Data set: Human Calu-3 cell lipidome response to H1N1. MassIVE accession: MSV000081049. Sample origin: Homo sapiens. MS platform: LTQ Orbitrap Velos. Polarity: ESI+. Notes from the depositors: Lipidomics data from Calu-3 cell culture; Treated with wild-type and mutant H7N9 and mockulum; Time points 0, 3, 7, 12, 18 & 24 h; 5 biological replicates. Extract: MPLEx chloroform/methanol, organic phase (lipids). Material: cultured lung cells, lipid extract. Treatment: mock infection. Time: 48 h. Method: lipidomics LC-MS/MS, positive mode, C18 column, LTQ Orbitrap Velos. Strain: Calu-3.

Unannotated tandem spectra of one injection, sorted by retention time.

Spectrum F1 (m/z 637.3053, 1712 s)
337.0230;8%,
393.0859;17%,
469.1157;4%,
525.1794;40%,
581.2419;100%,
637.3044;16%

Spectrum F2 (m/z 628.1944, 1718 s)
341.2576;32%,
342.2576;43%,
383.2556;29%,
415.3053;45%,
481.4053;18%,
492.3177;13%,
540.7030;15%,
541.4686;19%,
543.0822;51%,
554.3879;19%,
569.7590;18%,
582.2443;15%,
584.1643;29%,
598.1844;32%,
609.6952;62%,
610.4200;25%,
611.5384;100%,
613.8007;17%

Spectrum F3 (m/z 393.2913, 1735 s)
114.0461;8%,
151.0654;9%,
154.9509;17%,
239.2514;15%,
263.1627;10%,
283.0013;12%,
289.1574;9%,
290.9958;10%,
297.0396;7%,
333.1289;32%,
334.7347;11%,
337.0137;35%,
347.2871;9%,
348.2882;9%,
351.2651;10%,
357.3220;9%,
375.2679;100%,
376.1760;22%

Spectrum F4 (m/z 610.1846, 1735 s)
149.0448;17%,
167.0560;4%,
221.0842;27%,
225.0427;3%,
239.0946;12%,
267.0000;3%,
281.0511;16%,
285.0095;29%,
299.0616;19%,
344.9781;6%,
355.0699;100%,
400.9839;9%,
415.0355;9%,
418.9941;7%

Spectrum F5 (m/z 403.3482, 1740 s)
175.0789;5%,
176.1631;4%,
177.1499;3%,
218.2045;3%,
220.1508;3%,
254.1967;4%,
272.2333;4%,
273.1900;4%,
342.3632;3%,
357.3877;5%,
365.3974;5%,
366.3295;28%,
367.3508;62%,
383.4016;5%,
384.3477;47%,
385.3521;100%

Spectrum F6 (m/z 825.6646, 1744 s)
423.4150;59%,
424.3346;100%,
425.3303;47%,
640.6801;7%,
727.5383;5%,
738.3298;3%,
740.5514;7%,
744.1598;4%,
765.5636;6%,
766.7372;18%,
767.7098;6%,
781.4297;4%,
782.6060;6%,
807.5548;17%,
808.5621;8%,
816.8914;3%

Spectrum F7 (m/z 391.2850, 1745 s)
71.0979;13%,
113.0857;58%,
141.0885;15%,
148.9558;76%,
167.0426;15%,
233.0716;29%,
247.1877;5%,
251.1317;7%,
259.9527;3%,
261.0825;86%,
279.0938;100%,
289.1108;19%,
307.1483;3%

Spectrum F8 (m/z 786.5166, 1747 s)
183.9553;100%,
459.1875;4%,
483.7742;3%,
503.3965;10%,
522.4467;3%,
591.1904;3%,
624.2214;3%,
688.5861;4%,
726.8759;14%,
727.6333;4%,
743.1548;3%,
750.4042;7%,
754.6681;6%,
766.5259;4%,
768.4727;16%,
769.5051;4%,
770.5146;5%

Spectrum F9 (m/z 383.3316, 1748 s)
121.0456;1%,
161.2055;2%,
179.1725;1%,
205.1682;1%,
243.1018;2%,
245.0988;1%,
261.2530;2%,
269.1159;1%,
287.3479;3%,
298.0270;3%,
310.6882;2%,
323.2401;37%,
324.3308;3%,
339.2195;2%,
342.1962;2%,
353.3712;2%,
365.2569;29%,
383.3279;100%

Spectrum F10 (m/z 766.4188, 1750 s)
133.0852;7%,
146.9814;9%,
177.2301;3%,
184.0730;88%,
207.1527;4%,
256.1873;3%,
276.0677;4%,
278.1005;4%,
291.2343;7%,
327.1728;12%,
328.1770;8%,
345.1845;6%,
497.6652;4%,
520.6830;4%,
652.9822;4%,
668.4731;100%,
707.5018;11%,
766.4193;89%

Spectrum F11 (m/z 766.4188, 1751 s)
183.9896;10%,
455.2172;5%,
482.1569;7%,
548.3300;10%,
625.5919;5%,
660.2041;6%,
667.6285;7%,
668.4962;100%,
681.5464;5%,
705.5253;7%,
706.3824;7%,
707.6122;36%,
708.6418;7%,
723.4012;5%,
747.8066;7%,
748.6000;19%,
749.5682;45%,
757.7047;8%

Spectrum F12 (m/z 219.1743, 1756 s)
121.0995;5%,
134.9752;11%,
145.1550;15%,
147.1808;6%,
157.1600;5%,
158.1787;4%,
158.9153;16%,
163.0965;12%,
176.0323;9%,
177.2122;38%,
177.9770;8%,
191.1331;4%,
201.1513;100%,
202.1244;4%,
203.2003;4%

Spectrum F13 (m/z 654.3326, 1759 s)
363.1723;25%,
371.1472;35%,
388.0896;19%,
398.3038;43%,
517.2418;20%,
531.3138;26%,
551.2991;21%,
556.4650;32%,
568.9040;59%,
594.3047;38%,
596.2399;56%,
598.2095;22%,
610.1784;35%,
612.5826;26%,
626.2468;31%,
628.4031;20%,
636.3712;100%,
637.4866;74%

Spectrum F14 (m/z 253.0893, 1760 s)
123.0809;4%,
151.1751;9%,
165.2014;6%,
169.0418;3%,
174.9090;12%,
177.0685;20%,
181.0891;6%,
193.0313;48%,
195.1264;55%,
197.2107;4%,
207.1519;10%,
209.0754;5%,
211.0142;84%,
217.1877;28%,
225.2354;5%,
235.2317;100%

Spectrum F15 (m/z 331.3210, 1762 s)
107.1014;9%,
108.1340;7%,
117.0981;5%,
135.0583;5%,
141.1614;8%,
159.1250;5%,
175.0583;5%,
203.1699;8%,
205.0943;4%,
249.0900;11%,
252.9753;45%,
255.2137;100%,
271.0574;16%,
273.1967;9%,
275.3113;8%,
312.3092;9%,
313.2862;71%,
314.3862;8%

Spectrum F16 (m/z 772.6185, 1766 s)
184.0785;17%,
341.2589;3%,
385.3643;4%,
503.3894;3%,
711.6915;3%,
754.5789;6%,
755.5784;100%,
756.2849;4%,
772.6266;14%

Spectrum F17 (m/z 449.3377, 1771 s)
169.0267;6%,
242.8918;20%,
255.1815;28%,
337.1673;19%,
349.2314;6%,
361.1717;8%,
364.2931;12%,
367.0647;8%,
371.1892;38%,
383.2377;7%,
389.1731;39%,
390.9729;6%,
393.1061;100%,
403.4413;9%,
404.9636;9%,
413.3455;12%,
431.3951;88%,
432.3904;27%

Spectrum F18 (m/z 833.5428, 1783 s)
112.9881;5%,
163.1121;6%,
184.0730;100%,
184.9826;4%,
185.0774;19%,
186.0775;4%,
219.1740;16%,
236.1077;4%,
285.9322;4%,
287.1103;4%,
407.8422;4%,
492.8311;5%,
499.7507;4%,
525.5649;4%,
664.1489;4%,
711.5511;4%,
746.4824;10%,
800.4458;4%

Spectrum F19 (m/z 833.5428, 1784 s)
184.0612;12%,
219.1827;12%,
542.0865;14%,
549.2283;16%,
551.5107;11%,
574.4608;11%,
648.5002;40%,
650.9359;9%,
686.7075;13%,
704.5164;100%,
745.5709;14%,
746.5597;54%,
760.4431;18%,
773.6587;21%,
774.6942;16%,
787.6226;12%,
815.5677;44%,
816.7885;19%

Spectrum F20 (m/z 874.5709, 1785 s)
491.2682;19%,
492.3500;14%,
590.5642;40%,
591.3470;25%,
689.7284;71%,
726.1760;13%,
754.4971;23%,
787.5370;100%,
789.0892;14%,
814.5724;22%,
815.7327;94%,
816.5356;14%,
821.4354;15%,
830.6655;13%,
842.5603;15%,
855.7933;17%,
856.8042;51%,
857.6177;36%

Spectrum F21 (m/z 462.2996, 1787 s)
120.9821;11%,
121.9775;3%,
137.0010;42%,
138.9928;17%,
162.0088;100%,
163.0040;31%,
178.0274;95%,
179.0351;58%

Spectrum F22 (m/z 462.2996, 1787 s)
136.9162;18%,
161.9382;33%,
177.9774;100%,
179.0068;9%

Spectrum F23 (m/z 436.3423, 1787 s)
98.9842;100%,
124.9997;48%,
149.0231;13%,
167.9342;4%,
170.0473;4%,
179.1296;4%,
184.0730;47%,
186.2281;4%,
194.7917;3%,
210.9501;15%,
212.9468;12%,
234.1853;4%,
289.8757;4%,
294.3178;4%,
335.7652;4%,
349.2000;7%,
392.2403;5%,
418.3054;5%

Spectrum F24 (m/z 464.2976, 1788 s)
122.9802;10%,
138.9991;40%,
140.9909;13%,
162.0089;4%,
164.0069;95%,
165.0020;27%,
178.0274;6%,
180.0256;100%,
181.0334;54%

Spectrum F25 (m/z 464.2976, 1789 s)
138.9388;19%,
163.9521;36%,
178.0035;6%,
179.0331;7%,
179.9557;100%,
180.9404;12%,
406.2188;3%,
422.2786;4%,
446.4283;7%,
447.3363;4%

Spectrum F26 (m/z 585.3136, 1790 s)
194.9476;76%,
300.7673;39%,
311.2089;13%,
413.3312;28%,
461.4461;14%,
511.3244;13%,
524.4983;12%,
525.3645;31%,
527.4160;35%,
540.6415;16%,
541.3745;13%,
542.5519;17%,
549.2794;14%,
557.3377;12%,
566.5673;42%,
567.4279;100%,
568.4248;41%,
576.0818;23%

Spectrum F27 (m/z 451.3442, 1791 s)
199.0744;4%,
209.2089;5%,
244.9709;11%,
333.2149;7%,
348.9578;6%,
391.2293;13%,
392.2651;6%,
395.1656;14%,
405.1820;4%,
407.4622;6%,
409.4264;4%,
410.3371;14%,
415.2922;5%,
420.3738;6%,
433.2845;50%,
434.3000;21%,
435.2167;5%,
451.3426;100%

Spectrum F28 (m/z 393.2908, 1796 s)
121.1014;3%,
149.0231;100%,
150.0264;82%,
151.0278;44%,
155.0107;5%,
167.0343;6%,
169.0384;4%,
217.0176;30%,
233.1508;4%,
319.2981;4%,
337.0227;15%,
393.2950;18%

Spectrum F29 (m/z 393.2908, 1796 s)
113.1461;31%,
149.0533;89%,
150.0157;28%,
151.0590;39%,
169.0163;12%,
261.3059;14%,
262.2038;15%,
263.0931;28%,
279.1512;31%,
280.1490;77%,
281.1699;100%,
319.2856;17%,
333.2107;18%,
337.0258;12%,
351.0848;13%,
352.2602;24%,
375.3051;52%,
384.7051;12%

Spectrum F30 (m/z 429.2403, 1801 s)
98.9842;100%,
149.0449;6%,
208.9529;68%,
318.9220;11%,
341.0174;8%,
359.0278;15%,
361.9606;4%,
370.9628;11%,
371.9582;6%

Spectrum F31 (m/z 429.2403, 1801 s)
208.9621;10%,
318.9159;100%,
319.8550;6%,
341.0956;17%,
371.0728;7%,
401.9518;5%,
411.3240;10%

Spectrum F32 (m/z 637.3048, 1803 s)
329.2423;6%,
330.2460;7%,
337.0236;8%,
393.0860;17%,
469.1176;5%,
525.1797;39%,
581.2425;100%,
637.3051;14%

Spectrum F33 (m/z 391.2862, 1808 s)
71.0873;6%,
113.0676;28%,
148.9464;87%,
166.9787;16%,
261.0414;28%,
279.0964;100%

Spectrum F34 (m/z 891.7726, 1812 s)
606.1333;12%,
631.4767;13%,
652.3827;11%,
687.4935;12%,
693.3408;19%,
703.7061;16%,
706.9420;13%,
804.6458;100%,
817.8392;15%,
832.3269;70%,
833.5179;44%,
855.6278;15%,
856.7611;14%,
862.6372;13%,
870.0522;14%,
872.0697;12%,
873.7214;93%,
874.5824;37%

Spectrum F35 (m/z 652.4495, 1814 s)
184.9689;22%,
199.0223;5%,
212.9222;8%,
227.0273;20%,
255.0960;10%,
269.0611;10%,
283.1907;8%,
297.1668;7%,
311.1406;7%,
366.1599;6%,
367.1656;12%,
368.1641;18%,
369.1655;100%,
547.4944;7%,
592.0104;6%,
592.7377;8%,
634.3066;10%,
635.3404;31%

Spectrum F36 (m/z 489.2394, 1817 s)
205.0473;4%,
369.2437;8%,
428.3834;3%,
429.2375;5%,
430.4179;4%,
431.3424;7%,
433.2149;4%,
441.3906;5%,
445.4254;3%,
447.3391;5%,
458.2574;12%,
470.5363;8%,
471.4234;15%,
472.3768;6%,
480.8395;10%,
485.2792;7%,
486.2458;9%,
487.2650;100%

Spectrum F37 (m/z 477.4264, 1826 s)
133.0864;6%,
135.1726;6%,
167.0148;4%,
236.7882;6%,
256.7687;5%,
274.2610;4%,
322.3466;16%,
323.3502;100%,
324.3520;10%,
421.1675;5%,
451.1836;6%

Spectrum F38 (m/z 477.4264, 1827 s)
283.1124;12%,
363.4133;11%,
370.1916;8%,
389.2872;13%,
403.1896;9%,
417.2339;23%,
417.8390;10%,
419.0627;14%,
420.2383;22%,
421.2032;16%,
431.0836;16%,
433.3090;11%,
434.9317;19%,
435.7313;9%,
441.2147;11%,
459.2550;76%,
460.3261;100%,
461.2062;10%

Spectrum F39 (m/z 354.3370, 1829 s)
88.0340;60%,
103.0722;36%,
175.0866;87%,
180.0411;6%,
222.2066;13%,
262.1968;8%,
265.9657;13%,
266.9508;100%,
268.0176;8%,
293.9572;6%,
295.2844;12%,
296.1687;18%,
310.0504;44%,
311.2971;7%,
318.3159;22%,
336.2652;91%,
337.1823;87%,
345.3522;7%

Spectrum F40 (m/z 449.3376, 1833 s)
156.1818;8%,
238.9015;7%,
278.1396;7%,
316.0442;7%,
342.2241;12%,
346.8995;8%,
365.0636;12%,
379.4608;8%,
389.2082;67%,
391.1861;39%,
393.2113;97%,
403.4178;10%,
405.2069;9%,
407.1831;10%,
413.4379;13%,
417.2368;11%,
431.3293;100%,
432.2061;20%

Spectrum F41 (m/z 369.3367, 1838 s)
95.0856;5%,
109.1013;3%,
123.1160;3%,
135.1166;5%,
147.1175;5%,
149.0448;6%,
161.1323;4%,
203.1789;3%,
327.0778;100%,
328.0826;4%

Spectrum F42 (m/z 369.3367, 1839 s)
147.1337;7%,
189.2284;7%,
197.0926;5%,
231.1991;5%,
247.3116;6%,
281.1292;18%,
284.1439;5%,
287.1500;9%,
295.1425;8%,
308.6825;6%,
310.2300;4%,
311.2033;8%,
313.1961;9%,
325.1880;4%,
327.0676;100%,
339.3982;5%,
351.2599;33%,
352.2422;6%

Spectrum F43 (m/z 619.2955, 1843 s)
361.2038;8%,
417.2325;10%,
473.3748;4%,
507.2692;11%,
533.3954;3%,
563.2786;69%,
589.3120;100%

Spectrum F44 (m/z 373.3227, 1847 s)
128.9935;14%,
130.0992;13%,
131.0605;4%,
147.0298;11%,
148.1116;16%,
149.1467;7%,
187.0831;5%,
241.2661;6%,
242.1964;21%,
243.1184;24%,
259.1471;18%,
260.1563;62%,
261.2379;100%,
329.1420;4%,
355.2890;13%,
356.2150;3%,
357.0728;22%

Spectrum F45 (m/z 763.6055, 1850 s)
184.0730;100%,
185.0766;23%,
185.8430;3%,
186.0769;12%,
195.1824;3%,
239.2392;3%,
325.1593;7%,
467.1466;3%,
500.2146;4%,
665.4531;41%

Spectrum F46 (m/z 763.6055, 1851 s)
184.0390;5%,
393.3127;100%,
577.7931;3%,
578.5793;18%,
665.5314;15%,
745.4449;5%,
746.1932;4%

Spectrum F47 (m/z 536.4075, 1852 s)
104.1070;17%,
149.0447;8%,
167.0553;2%,
181.0258;3%,
184.0730;4%,
221.0837;2%,
223.0632;2%,
239.0946;1%,
240.0991;6%,
281.0508;12%,
299.0613;16%,
326.9674;1%,
341.0166;1%,
344.9771;2%,
359.0280;2%,
415.0360;9%,
503.1091;1%,
536.4066;100%

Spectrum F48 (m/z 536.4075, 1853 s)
181.0216;4%,
240.0596;7%,
281.0436;20%,
503.1347;39%,
504.1810;5%,
518.4644;16%,
519.1877;100%,
520.1761;9%

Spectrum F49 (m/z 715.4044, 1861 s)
547.2155;17%,
603.2777;100%,
659.3403;79%,
715.4032;60%

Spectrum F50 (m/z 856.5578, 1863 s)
183.9736;53%,
508.5240;6%,
550.1989;6%,
620.2729;8%,
638.4072;16%,
642.5997;7%,
727.1858;11%,
769.5582;100%,
771.6086;14%,
776.8075;7%,
786.5657;9%,
794.4384;13%,
797.4553;21%,
800.6074;16%,
814.1315;7%,
821.0122;6%,
838.4050;11%,
839.1743;12%

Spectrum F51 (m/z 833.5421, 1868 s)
486.3706;4%,
554.2916;3%,
592.2457;100%,
648.2095;95%,
648.9553;7%,
649.7498;5%,
704.3527;52%,
735.6749;3%,
746.5043;7%,
815.8306;4%

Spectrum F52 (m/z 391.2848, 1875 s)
71.1017;6%,
113.0647;25%,
148.9336;82%,
166.9732;16%,
261.1011;22%,
279.0911;100%

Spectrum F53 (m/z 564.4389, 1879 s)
364.6981;4%,
477.3331;14%,
479.4872;6%,
487.4970;3%,
503.3021;24%,
504.4315;13%,
505.5059;7%,
506.3740;6%,
520.0909;5%,
521.3186;9%,
522.4060;4%,
528.5508;4%,
532.9432;4%,
546.3857;34%,
547.3495;100%,
548.2762;4%,
556.1677;5%

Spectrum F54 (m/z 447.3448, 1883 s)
141.0503;48%,
228.0628;60%,
229.1926;55%,
241.1268;7%,
242.1046;6%,
289.0571;100%,
307.1992;29%,
375.0432;5%,
385.3819;7%,
387.1510;17%,
389.2536;6%,
391.2668;17%,
403.4668;8%,
415.2458;4%,
429.3119;47%,
430.1882;18%,
431.0928;11%,
432.3481;96%

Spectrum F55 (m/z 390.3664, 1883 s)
117.0817;3%,
197.2068;11%,
198.2131;6%,
255.1695;20%,
256.1713;39%,
313.1003;17%,
314.2531;100%,
372.3434;11%,
373.3101;5%

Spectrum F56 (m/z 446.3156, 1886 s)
228.1481;27%,
241.1559;7%,
405.7905;1%,
431.2913;33%,
446.3141;100%

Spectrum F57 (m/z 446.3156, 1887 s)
228.1147;100%,
241.1762;23%,
406.4471;3%,
428.2751;6%,
429.1729;11%,
430.1313;15%,
431.2859;45%,
432.2702;3%,
437.5012;6%

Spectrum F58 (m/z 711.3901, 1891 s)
184.1411;11%,
483.5813;13%,
497.4198;12%,
549.8486;12%,
565.1165;28%,
587.5940;12%,
588.4882;12%,
591.7878;22%,
603.4888;13%,
611.9792;10%,
613.4606;32%,
651.4938;18%,
653.3480;100%,
667.2494;14%,
668.7357;12%,
693.1156;84%,
693.9419;16%,
703.1702;19%

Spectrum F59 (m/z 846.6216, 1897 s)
482.3715;9%,
492.5338;11%,
510.7191;11%,
557.2827;10%,
564.4466;9%,
661.6667;84%,
662.5048;8%,
748.5753;10%,
759.6577;16%,
761.3926;20%,
787.8397;12%,
790.6294;15%,
803.4087;10%,
810.7714;25%,
814.5062;8%,
815.4266;9%,
828.5403;100%,
829.5103;15%

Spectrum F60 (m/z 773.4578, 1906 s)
184.0661;100%,
308.1947;9%,
365.3485;11%,
419.1230;8%,
513.4269;11%,
545.5643;10%,
557.3620;7%,
610.6066;11%,
625.6232;15%,
654.2863;7%,
675.5784;14%,
688.4008;25%,
714.5519;13%,
715.2816;13%,
717.3107;18%,
729.0840;10%,
741.5599;8%,
755.3970;38%

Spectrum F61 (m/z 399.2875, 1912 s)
199.0506;12%,
255.1555;19%,
273.2133;5%,
299.1499;100%,
339.1677;5%,
381.3448;24%

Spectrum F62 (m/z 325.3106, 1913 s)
137.0189;14%,
151.0564;7%,
165.1258;8%,
199.1840;7%,
211.1064;7%,
213.0410;6%,
233.2365;10%,
237.2535;9%,
253.1992;12%,
257.2274;37%,
261.1223;7%,
265.0820;18%,
267.1450;11%,
269.1483;8%,
279.2834;10%,
283.1888;10%,
289.2916;10%,
307.1732;100%

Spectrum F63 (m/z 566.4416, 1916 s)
104.1069;100%,
105.1102;24%,
117.0104;11%,
121.0994;5%,
129.9599;5%,
144.0459;4%,
184.0728;18%,
364.9180;5%,
443.2498;4%,
507.0391;5%,
566.4447;39%

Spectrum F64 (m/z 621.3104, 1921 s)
509.1613;11%,
565.2463;100%

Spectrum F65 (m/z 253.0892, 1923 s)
97.1312;4%,
141.1423;3%,
151.1263;7%,
169.1100;6%,
175.0651;15%,
177.0401;9%,
179.1375;4%,
193.0273;37%,
195.0231;67%,
197.1883;7%,
207.1603;14%,
209.1616;4%,
211.0232;43%,
217.1649;12%,
235.2301;100%,
236.2290;5%

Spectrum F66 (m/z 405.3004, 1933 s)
99.0875;25%,
127.1140;20%,
141.0524;38%,
148.9695;26%,
233.1584;6%,
247.0724;100%,
261.0799;52%,
265.1827;14%,
275.0963;51%,
279.1980;7%,
289.1571;67%,
293.2321;10%,
307.1754;16%,
345.1423;4%,
387.2168;10%

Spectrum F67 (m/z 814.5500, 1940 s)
184.0607;100%,
207.9766;17%,
461.4146;15%,
522.6729;13%,
607.6710;19%,
629.6024;43%,
702.6373;15%,
716.6176;36%,
727.4827;47%,
752.4409;19%,
754.6647;20%,
755.6919;29%,
756.7781;26%,
770.7762;21%,
779.4689;13%,
795.7329;22%,
796.7706;77%,
797.6605;82%

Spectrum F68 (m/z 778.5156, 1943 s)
152.0066;13%,
184.0730;100%,
185.0772;11%,
211.2061;3%,
213.1241;4%,
215.0218;3%,
219.1723;5%,
342.1403;19%,
370.1731;22%,
452.5139;4%,
560.3098;17%,
571.2808;4%,
598.0007;4%,
741.2476;4%

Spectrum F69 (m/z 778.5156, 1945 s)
184.0349;27%,
342.2557;30%,
370.2355;23%,
560.3230;100%,
561.4460;6%,
588.4268;19%,
663.4923;6%,
680.2714;16%,
690.1016;6%,
691.4904;9%,
716.6029;6%,
719.4904;23%,
748.3516;14%,
749.4592;6%,
760.4240;13%,
761.2004;6%,
769.5613;9%,
770.3795;7%

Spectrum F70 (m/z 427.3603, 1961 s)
110.9934;3%,
129.0243;13%,
269.1363;100%,
287.1788;22%,
409.3234;7%,
410.3244;4%

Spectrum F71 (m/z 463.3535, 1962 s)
94.9864;22%,
97.9461;28%,
124.9996;100%,
184.0726;55%,
224.9783;88%,
240.0962;33%,
339.2801;22%,
384.8419;25%,
402.3474;28%

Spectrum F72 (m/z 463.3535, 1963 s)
207.2462;4%,
216.0634;4%,
305.2897;10%,
306.9425;4%,
341.1851;4%,
361.4257;6%,
368.1410;7%,
375.1946;4%,
391.2710;5%,
403.2194;15%,
405.2423;10%,
407.1466;30%,
419.0947;4%,
422.2705;10%,
427.4893;3%,
440.8336;5%,
446.3317;100%,
454.9045;20%

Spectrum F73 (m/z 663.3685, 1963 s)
95.0857;8%,
99.0761;6%,
184.0737;23%,
205.1147;6%,
225.0682;10%,
229.2696;7%,
269.1313;15%,
269.8466;7%,
399.1458;21%,
439.2027;31%,
484.4709;9%,
485.1782;7%,
492.8936;8%,
495.2637;89%,
527.3000;15%,
551.3247;14%,
605.3137;100%,
605.8339;7%

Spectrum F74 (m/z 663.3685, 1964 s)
321.1794;3%,
399.3036;4%,
469.5446;3%,
527.3458;10%,
551.4478;11%,
575.6689;3%,
578.4156;6%,
601.0476;4%,
603.5842;10%,
605.3864;100%,
607.4230;89%,
618.8926;8%,
620.1451;4%,
627.5786;3%,
644.4759;6%,
645.4866;14%,
646.6252;7%,
654.9778;5%
